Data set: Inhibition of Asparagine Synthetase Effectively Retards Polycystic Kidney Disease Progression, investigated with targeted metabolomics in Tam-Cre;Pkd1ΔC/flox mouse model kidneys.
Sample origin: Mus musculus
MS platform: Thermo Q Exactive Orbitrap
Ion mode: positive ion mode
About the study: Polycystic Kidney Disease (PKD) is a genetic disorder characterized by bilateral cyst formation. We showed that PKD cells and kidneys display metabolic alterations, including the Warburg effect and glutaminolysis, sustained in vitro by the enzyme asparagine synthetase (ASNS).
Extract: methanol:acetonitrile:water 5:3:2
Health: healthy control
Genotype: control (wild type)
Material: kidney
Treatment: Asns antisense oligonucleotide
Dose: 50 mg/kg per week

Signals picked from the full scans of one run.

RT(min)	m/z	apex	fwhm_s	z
2.75	114.074	2.7e5	8	-
2.75	107.061	2.6e5	2	-
2.75	697.490	1.3e5	2	2
2.76	570.458	1.2e6	3	-
2.76	531.387	4.7e5	3	1
2.76	675.476	1.7e5	2	2
2.76	795.462	1.3e5	4	2
2.76	773.449	1.3e5	4	2
2.76	316.230	1.3e5	2	-
2.76	815.499	1.2e5	3	2
2.77	487.361	1.0e6	3	1
2.77	82.053	1.4e5	1	-
2.77	135.079	1.7e5	2	-
2.78	653.463	2.1e5	1	2
2.78	770.971	1.2e5	5	2
2.78	817.475	1.2e5	4	-
2.78	311.126	1.7e5	6	-
2.78	751.435	1.6e5	4	2
2.78	726.945	1.5e5	5	2
2.78	125.107	1.4e5	7	-
2.78	195.123	1.4e5	4	-
2.78	748.958	1.4e5	5	2
2.78	466.410	1.4e5	3	1
2.78	421.352	1.3e5	3	-
2.78	792.984	1.3e5	5	2
2.78	762.458	1.2e5	2	2
2.79	399.308	1.7e6	3	1
2.79	377.326	6.7e5	3	-
2.79	422.384	2.2e5	3	-
2.79	631.450	2.0e5	2	2
2.79	674.405	2.0e5	5	2
2.79	654.870	1.8e5	4	2
2.79	610.843	1.8e5	6	-
2.79	707.409	1.5e5	5	2
2.79	634.427	1.3e5	4	2
2.79	729.423	1.3e5	5	2
2.79	425.287	9.8e5	2	1
2.79	420.332	9.5e5	2	1
2.79	630.379	3.1e5	6	2
2.79	696.418	2.1e5	4	2
2.79	612.414	2.0e5	3	2
2.79	704.932	1.7e5	4	2
2.79	660.906	1.5e5	3	2
2.79	718.431	1.5e5	4	2
2.79	663.383	1.4e5	5	1
2.79	378.358	1.2e5	4	-
2.79	676.883	1.2e5	5	2
2.79	740.445	1.1e5	4	-
2.79	350.326	1.0e6	4	1
2.79	355.282	9.1e5	4	1
2.79	608.366	3.0e5	6	2
2.79	652.392	2.4e5	6	2
2.79	632.857	1.8e5	5	2
2.79	682.918	1.6e5	4	2
2.79	685.396	1.6e5	6	2
2.79	641.370	1.4e5	5	2
2.79	440.385	1.2e5	3	-
2.80	568.387	2.8e5	6	2
2.80	609.437	1.7e5	2	2
2.80	548.852	1.7e5	5	-
2.80	526.839	1.5e5	6	-
2.80	504.826	1.4e5	7	-
2.80	378.329	1.4e5	3	-
2.80	564.339	2.6e5	6	2
2.80	590.401	2.4e5	5	2
2.80	586.353	2.3e5	7	2
2.80	520.313	1.2e5	6	-
2.81	588.830	1.5e5	5	2
2.81	110.071	1.3e6	5	-
2.81	128.118	9.9e5	4	-
2.81	546.375	2.5e5	6	2
2.81	129.066	2.5e5	3	-
2.81	480.335	1.9e5	6	-
2.81	587.424	1.8e5	2	2
2.81	570.865	1.5e5	6	2
2.81	502.850	1.4e5	6	-
2.81	566.817	1.4e5	5	2
2.82	87.092	1.2e6	4	1
2.82	70.065	2.5e5	4	-
2.82	333.300	2.4e5	4	-
2.82	542.326	2.0e5	6	-
2.82	524.863	1.7e5	6	-
2.82	611.345	1.3e5	5	-
2.82	554.176	3.8e5	2	1
2.82	565.411	1.7e5	2	2
2.82	376.342	1.1e5	3	-
2.84	450.379	3.5e5	2	1
2.84	502.348	2.2e5	6	-
2.84	482.813	1.3e5	6	-
2.84	524.361	2.5e5	6	-
2.84	543.398	2.1e5	2	2
2.84	399.358	1.4e5	5	-
2.84	110.522	2.9e5	11	-
2.84	400.378	1.7e5	8	-
2.84	523.862	1.2e5	1	-
2.85	521.385	2.4e5	2	2
2.85	88.076	2.3e5	98	-
2.85	151.098	2.9e5	10	-
2.85	131.082	2.4e5	1	-
2.85	85.077	1.2e5	1	-
